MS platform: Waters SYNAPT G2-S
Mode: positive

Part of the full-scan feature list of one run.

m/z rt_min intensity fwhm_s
342.264 7.15 1.0e4 17
339.268 7.15 8.7e3 15
321.257 7.15 4.1e3 20
448.305 7.21 6.5e4 12
470.287 7.21 3.3e4 20
513.267 7.21 2.0e4 20
355.263 7.21 5.1e3 20
443.224 7.21 4.9e3 28
279.232 7.21 4.3e3 17
591.313 7.34 9.8e3 16
465.209 7.40 4.9e3 13
395.168 7.40 3.8e3 23
319.190 7.40 2.7e3 32
416.316 7.48 5.5e4 16
419.204 7.48 2.7e3 16
449.250 7.54 5.2e3 20
237.149 7.54 4.1e3 25
405.225 7.54 3.1e3 20
209.117 7.62 2.7e4 20
317.175 7.62 1.2e4 28
493.277 7.62 2.8e3 15
517.276 7.73 3.7e3 24
268.265 7.94 3.2e3 24
307.188 8.08 3.8e3 15
359.240 8.19 1.4e4 15
332.331 8.27 3.9e4 16
365.136 8.60 4.5e4 12
335.219 8.66 4.0e3 16
395.240 8.66 4.0e3 15
139.989 8.66 3.6e3 140
335.126 8.74 2.7e4 13
351.100 8.74 1.3e4 13
551.320 8.74 6.5e3 20
536.643 8.74 3.3e3 13
579.351 8.74 2.9e3 16
301.141 8.79 5.2e4 12
727.433 8.79 7.3e3 25
683.405 8.79 3.1e3 16
419.276 9.07 6.4e3 12
375.251 9.07 5.9e3 12
313.214 9.07 5.5e3 16
331.224 9.07 5.4e3 12
350.266 9.13 6.1e3 15
228.233 9.26 3.8e3 17
297.240 9.34 3.2e4 12
429.319 9.34 2.8e4 17
385.292 9.34 2.3e4 17
341.266 9.34 2.2e4 17
473.344 9.34 1.7e4 21
517.371 9.34 4.3e3 28
144.103 9.48 5.3e3 113
311.256 9.54 4.8e4 17
355.282 9.54 1.6e4 20
327.230 9.54 3.7e3 20
337.235 9.60 1.9e4 12
433.154 9.60 1.3e4 12
256.264 9.60 1.1e4 15
640.587 9.60 3.1e3 12
282.279 9.68 6.8e3 17
170.097 9.68 6.2e3 243
522.597 9.74 4.3e3 12
325.272 9.88 1.7e4 17
550.627 9.96 2.9e4 15
369.298 9.96 2.5e4 15
413.323 9.96 1.8e4 20
457.350 9.96 1.2e4 15
501.375 9.96 4.7e3 20
311.126 9.96 4.2e3 24
385.271 9.96 2.9e3 20
166.085 10.07 3.6e3 97
427.339 10.29 4.9e3 21
471.365 10.29 4.0e3 25
383.313 10.29 3.3e3 17
524.359 10.55 3.4e3 15
393.298 10.68 3.3e4 12
413.267 10.68 1.8e4 17
429.241 10.68 1.1e4 17
441.355 10.68 3.5e3 20
215.126 10.76 4.0e3 246
553.381 10.82 2.8e3 17
338.342 10.96 1.1e4 20
441.298 11.15 5.1e3 25
457.271 11.15 4.8e3 25
217.105 11.62 6.4e3 238
357.147 11.90 3.7e3 41
273.168 12.04 3.4e3 238
124.088 12.09 1.0e4 235
173.079 12.31 7.3e3 246
229.142 12.31 5.0e3 242
610.183 12.37 1.5e4 20
631.113 12.37 5.6e3 12
537.355 12.56 8.4e3 20
521.380 12.56 5.8e3 16
684.202 12.84 6.1e3 16
705.130 12.84 4.1e3 16
685.435 12.98 5.4e3 13
701.409 12.98 4.5e3 13
467.204 13.17 5.0e3 17
102.128 13.17 3.2e3 17
158.965 13.25 5.9e3 32
